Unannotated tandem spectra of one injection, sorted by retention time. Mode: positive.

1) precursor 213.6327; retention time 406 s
167.0241:100 149.0089:59 193.1215:53 95.0878:31 97.1017:28 202.1225:28 121.1018:27 130.9992:26 93.0691:24 150.0792:20

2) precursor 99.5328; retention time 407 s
97.0278:100 79.0174:80 82.0194:28 88.0197:14

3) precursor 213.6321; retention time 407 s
167.0227:100 202.1255:96 193.1176:93 149.0110:71 100.9937:64 135.1138:56 137.1312:36 124.1251:34 200.9435:31 119.0098:30

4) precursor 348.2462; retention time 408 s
348.2453:100 219.2144:44 195.1318:30 330.3859:28 311.1910:28 257.8770:26 287.8760:26 245.1662:25 181.1080:25 230.1326:24

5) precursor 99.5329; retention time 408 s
97.0274:100 88.0238:64 79.0199:36 78.9989:30 92.0652:23 82.0133:20

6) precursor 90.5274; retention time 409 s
88.0241:100 82.1818:30

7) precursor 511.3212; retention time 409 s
511.3156:100 233.0716:32 255.2347:29 495.6023:19 219.2146:19 282.2482:16 452.3988:16 133.0852:14 410.7422:14 145.0251:14

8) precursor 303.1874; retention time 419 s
303.1839:100 285.1725:35 267.1638:7 286.1730:6 121.0989:3 210.0546:3 241.1071:3 175.1528:3 279.1097:3 191.1752:2

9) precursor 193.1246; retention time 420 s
174.9700:100 97.9949:54 170.1080:50 151.0626:42 134.0089:40 141.1689:38 146.9930:35 182.1185:33 174.9904:30 176.9802:25

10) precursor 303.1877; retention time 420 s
303.1832:100 285.1737:20 267.1613:11 229.1065:4 255.8745:4 235.8953:4 257.2250:3 285.2189:3 293.0992:3 269.2584:3

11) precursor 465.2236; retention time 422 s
465.2200:100 403.2749:27 385.2626:21 289.2046:21 359.2488:20 269.1813:19 369.2979:18 271.1949:15 264.9017:14 403.1848:14

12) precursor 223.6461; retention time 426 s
212.1319:100 149.0192:48 131.0013:45 193.9448:37 99.1084:33 194.1228:33 103.0313:33 100.9921:32 212.9484:31 199.0589:28

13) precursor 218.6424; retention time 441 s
167.0236:100 217.1078:69 149.0122:56 131.0032:53 121.1033:49 151.1450:39 81.0707:27 216.1379:24 194.0213:24 207.1361:24

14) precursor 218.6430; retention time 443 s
167.0235:100 217.1032:74 169.0256:30 207.1386:29 91.0527:27 149.0133:24 113.1013:22 135.1327:21 186.0949:20 119.0063:19

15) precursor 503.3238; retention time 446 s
345.8655:100 437.3172:93 227.1007:88 361.3697:85 500.8057:85 480.2973:76 501.4640:71 167.0699:67 501.3586:66 338.6526:63

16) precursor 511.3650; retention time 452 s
511.3596:100 309.2769:9 507.4915:8 509.3392:8 133.0880:7 247.2429:4 95.0102:4 183.0800:4 309.1495:4 498.4989:4

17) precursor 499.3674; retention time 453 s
499.3629:100 497.3533:6 404.7578:2 340.0902:2 479.9514:2 133.0878:2 233.0722:2 354.1049:2 332.2351:2 259.1704:2

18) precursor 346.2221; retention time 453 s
346.2176:100 283.2669:15 174.0713:15 233.0711:14 251.0895:13 218.0962:12 227.1035:12 161.0685:12 152.0571:11 331.2114:6

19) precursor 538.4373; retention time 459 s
283.2637:100 538.4368:98 240.1111:45 521.3932:43 241.1385:41 299.0641:38 482.8121:38 229.2214:36 386.2857:33 357.0646:32

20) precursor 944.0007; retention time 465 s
943.9946:100 758.1691:10 362.2287:10 878.5786:10 819.6307:9 463.2889:9 868.3497:9 877.6283:8 887.5582:8 333.1255:8

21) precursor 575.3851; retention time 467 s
573.4323:100 572.4109:69 311.2884:61 160.0590:53 415.0180:52 199.1259:50 338.3228:49 556.3385:44 278.2931:41 89.0609:41

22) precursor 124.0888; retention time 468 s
124.0888:100 82.0262:4

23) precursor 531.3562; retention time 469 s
531.3536:100 529.4114:21 89.0641:6 152.0637:5 383.3549:5 516.8365:5 177.1112:5 232.1281:5 337.3195:4 483.0726:4

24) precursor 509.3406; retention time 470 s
509.3369:100 373.2175:10 297.2732:7 247.8855:5 166.0909:5 416.7497:5 387.7732:5 217.0021:5 361.1671:5 506.8185:5

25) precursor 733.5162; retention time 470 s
613.8495:100 222.1672:86 650.0589:81 472.8255:81 730.0583:72 463.2491:65 175.1362:65 351.2018:58 338.6631:57 731.4827:57

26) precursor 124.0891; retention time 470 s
124.0855:100 124.1228:11 123.0760:9 123.0978:8 124.0367:7

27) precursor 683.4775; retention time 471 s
683.4729:100 375.2087:2 99.1178:2 649.4047:2 231.0612:2 171.1076:2 158.1039:2 297.3034:2 376.2021:2 177.1125:2

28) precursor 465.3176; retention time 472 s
414.9362:100 407.3377:98 463.3275:77 393.2158:72 174.1019:66 272.1522:65 454.8148:60 306.6933:58 454.3328:58 253.1896:56

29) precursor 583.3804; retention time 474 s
583.3760:100 311.2906:23 581.3798:9 312.2943:7 298.2678:7 133.0879:7 387.2758:6 177.1216:6 311.3223:6 233.0700:6

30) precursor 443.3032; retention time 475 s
443.3001:100 440.3015:31 121.1030:30 383.2752:23 405.9679:20 225.1688:19 190.1722:18 425.1615:18 214.0921:17 203.1824:17

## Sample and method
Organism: Homo sapiens
Mass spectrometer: maXis
Study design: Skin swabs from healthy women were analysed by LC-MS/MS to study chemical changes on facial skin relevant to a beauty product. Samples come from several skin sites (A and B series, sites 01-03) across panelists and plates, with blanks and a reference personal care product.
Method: C18 reverse phase, ESI positive, maXis
Clinical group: healthy
Extract: ethanol-water 1:1
Material: facial skin swab
Dataset: Shiseido skin samples
MassIVE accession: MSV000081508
